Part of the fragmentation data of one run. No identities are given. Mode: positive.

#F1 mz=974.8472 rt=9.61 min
Mz <- c(158.9635, 226.9512, 227.9553, 294.9418, 362.9272, 363.9287, 430.9113, 431.9220, 432.9123, 498.9054, 499.9078, 566.8842, 567.8881, 634.8791, 636.9050, 702.8646, 703.8677, 770.8549, 838.8403, 868.8845, 906.8409, 971.7508)
height <- c(13, 87, 8, 12, 67, 12, 100, 13, 12, 41, 5, 36, 5, 34, 5, 31, 6, 17, 23, 6, 7, 7)

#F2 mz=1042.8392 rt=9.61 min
Mz <- c(90.9764, 158.9645, 226.9518, 228.9535, 265.9660, 286.9907, 294.9359, 362.9271, 366.3970, 430.9122, 431.9180, 437.1823, 498.8985, 539.9634, 566.8899, 634.8793, 651.2260, 702.8549, 762.8088, 770.8616, 911.4974, 974.8818)
height <- c(5, 17, 100, 4, 3, 3, 7, 42, 3, 25, 4, 4, 22, 3, 10, 9, 3, 4, 3, 5, 3, 3)

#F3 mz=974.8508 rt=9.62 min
Mz <- c(158.9618, 226.9510, 227.9529, 265.9621, 294.9386, 362.9261, 363.9246, 430.9115, 431.9136, 498.8995, 566.8881, 567.8976, 634.8788, 702.8633, 703.8635, 770.8431, 771.8586, 838.8407, 839.8436, 840.8151, 873.3386, 906.8168)
height <- c(12, 92, 9, 7, 10, 70, 9, 100, 21, 48, 74, 15, 40, 54, 8, 34, 8, 22, 8, 9, 7, 8)

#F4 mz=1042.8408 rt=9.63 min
Mz <- c(90.9781, 158.9637, 160.9729, 226.9520, 227.9546, 228.9622, 294.9368, 362.9254, 363.9225, 430.9126, 430.9780, 431.9182, 451.6726, 498.9019, 499.9044, 566.8911, 634.8783, 702.8625, 770.8448, 838.8375, 974.8049, 985.0683)
height <- c(3, 26, 5, 100, 9, 3, 11, 53, 6, 40, 4, 4, 3, 12, 3, 11, 7, 4, 5, 4, 4, 3)

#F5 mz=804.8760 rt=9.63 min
Mz <- c(158.9640, 226.9507, 227.9508, 265.9652, 294.9362, 362.9247, 363.9250, 364.9278, 430.9123, 431.9215, 432.9194, 469.9112, 498.8999, 500.9097, 566.8851, 566.9294, 567.9101, 634.8710, 702.8558, 736.4353, 770.8458, 801.8796)
height <- c(32, 100, 10, 14, 17, 43, 7, 6, 58, 13, 7, 6, 20, 7, 24, 8, 7, 22, 28, 6, 12, 6)

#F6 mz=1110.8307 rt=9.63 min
Mz <- c(158.9644, 226.9511, 227.9570, 294.9396, 362.9264, 430.9120, 432.9202, 498.9003, 527.6727, 566.8879, 634.8714, 635.8676, 702.8651, 770.8454, 838.8393, 838.8906, 906.8289, 974.8165, 1042.8070, 1044.7910, 1076.7914, 1077.3035)
height <- c(15, 100, 16, 11, 41, 89, 8, 35, 8, 58, 29, 11, 53, 16, 28, 17, 12, 28, 14, 9, 11, 10)

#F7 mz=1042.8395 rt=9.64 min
Mz <- c(158.9647, 226.9521, 227.9572, 294.9406, 362.9252, 365.1421, 430.9148, 431.9153, 432.9218, 498.9023, 566.8875, 634.8793, 635.8912, 702.8611, 703.8729, 770.8513, 771.8691, 772.8526, 838.8386, 840.8491, 906.8319, 974.8201)
height <- c(19, 100, 6, 10, 76, 5, 93, 8, 9, 44, 40, 39, 11, 20, 10, 27, 8, 7, 15, 7, 11, 8)

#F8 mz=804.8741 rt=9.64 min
Mz <- c(90.9755, 158.9649, 226.9517, 294.9391, 297.9760, 353.1432, 362.9243, 363.9285, 380.8841, 430.9143, 431.9117, 488.3017, 498.8964, 561.8578, 562.8688, 566.8828, 634.8737, 702.8586, 770.8477, 771.8547, 784.1880, 785.5104)
height <- c(6, 40, 100, 40, 6, 6, 61, 9, 7, 35, 9, 7, 25, 6, 6, 7, 21, 15, 8, 7, 8, 6)

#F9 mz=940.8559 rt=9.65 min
Mz <- c(158.9641, 167.9270, 190.8200, 226.9524, 265.9700, 270.1232, 362.9254, 430.9127, 431.9084, 469.9190, 498.9059, 566.8860, 567.8975, 585.1297, 634.8654, 635.8628, 702.8625, 703.8693, 770.8480, 838.8364, 852.8686, 894.9161)
height <- c(20, 8, 9, 100, 9, 9, 44, 49, 12, 9, 25, 22, 9, 8, 15, 9, 20, 9, 30, 26, 8, 8)

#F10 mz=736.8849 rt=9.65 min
Mz <- c(106.9561, 158.9651, 226.9181, 226.9518, 227.9565, 294.9377, 296.9403, 300.9666, 303.2720, 335.2150, 362.9295, 430.9142, 445.8341, 465.8774, 477.2256, 498.9020, 566.8896, 567.8984, 570.8685, 602.4139, 634.8792, 702.8622)
height <- c(5, 14, 5, 100, 8, 8, 4, 4, 4, 4, 27, 21, 4, 4, 5, 16, 13, 5, 5, 4, 8, 8)

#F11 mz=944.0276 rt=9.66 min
Mz <- c(158.9654, 216.1391, 226.9527, 227.9534, 231.0464, 251.2252, 268.9740, 286.9933, 306.8892, 322.8789, 324.2847, 335.1496, 335.7396, 362.9224, 401.9289, 430.8423, 430.9102, 442.8738, 575.3246, 646.8390, 719.5353, 737.7483)
height <- c(16, 9, 100, 8, 9, 10, 8, 12, 11, 9, 8, 8, 8, 18, 8, 9, 11, 8, 8, 11, 8, 8)

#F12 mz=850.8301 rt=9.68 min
Mz <- c(90.9785, 91.0544, 108.0572, 146.9878, 158.9649, 173.1388, 191.2406, 211.9526, 226.9511, 234.0486, 245.9351, 306.8933, 308.8862, 345.8975, 362.9355, 430.9099, 431.9327, 444.8690, 498.8918, 569.3872, 580.7894, 585.3416)
height <- c(13, 16, 16, 15, 55, 14, 15, 14, 100, 12, 18, 64, 15, 15, 29, 14, 14, 20, 14, 13, 14, 14)

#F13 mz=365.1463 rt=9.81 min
Mz <- c(129.1584, 149.9484, 185.8908, 204.8757, 219.8734, 219.9530, 223.0873, 243.0950, 267.8722, 281.9800, 291.0580, 293.8875, 307.7971, 313.3412, 320.1575, 322.1603, 326.9178, 347.2258, 357.8029, 360.9545, 362.2894, 363.2456)
height <- c(68, 59, 65, 56, 56, 61, 58, 79, 70, 65, 76, 55, 63, 100, 69, 56, 54, 55, 56, 68, 72, 70)

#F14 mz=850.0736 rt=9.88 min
Mz <- c(105.0722, 119.0866, 129.0703, 147.0839, 159.0811, 200.9355, 202.1382, 233.1545, 239.1654, 252.1897, 317.1705, 327.6841, 340.9366, 348.9732, 391.1941, 515.3293, 592.2162, 675.9763, 688.8284, 787.5779, 808.0009, 809.0114)
height <- c(25, 21, 21, 24, 22, 22, 26, 22, 24, 23, 23, 21, 21, 21, 22, 21, 24, 42, 23, 23, 100, 37)

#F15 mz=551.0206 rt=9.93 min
Mz <- c(95.0148, 115.0226, 115.9599, 133.9664, 166.9334, 184.9537, 212.1172, 244.0119, 321.9308, 365.1316, 391.8316, 425.7342, 470.9915, 471.4731, 471.8056, 508.9806, 509.4820, 512.4984, 526.9911, 527.4844, 528.0286, 532.0116)
height <- c(14, 12, 100, 36, 16, 18, 18, 13, 15, 14, 14, 13, 23, 16, 15, 21, 21, 18, 48, 24, 17, 15)

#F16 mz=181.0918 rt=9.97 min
Mz <- c(56.9969, 63.0862, 89.9324, 95.9786, 97.9680, 98.9372, 99.9346, 100.9299, 110.9411, 112.9602, 113.9644, 115.9794, 118.9464, 125.0269, 125.9826, 126.9397, 133.0681, 141.9563, 141.9942, 163.1474, 164.1141, 178.9748)
height <- c(14, 10, 10, 11, 100, 9, 9, 12, 11, 18, 23, 21, 13, 10, 9, 10, 13, 20, 12, 11, 10, 10)

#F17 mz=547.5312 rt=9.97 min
Mz <- c(113.9645, 115.9582, 141.0786, 149.9874, 282.9594, 441.0053, 443.4391, 451.4777, 452.9806, 472.5015, 508.9808, 509.5001, 510.7218, 517.9828, 518.4582, 526.5310, 526.9921, 527.4861, 527.9888, 536.9540, 537.0001, 545.9610)
height <- c(22, 100, 16, 17, 18, 15, 15, 16, 34, 14, 22, 27, 15, 24, 16, 18, 77, 27, 26, 14, 15, 22)

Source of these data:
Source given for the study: LapTop
MS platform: maXis
Study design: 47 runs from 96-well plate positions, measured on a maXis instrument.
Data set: LapTop v2
Repository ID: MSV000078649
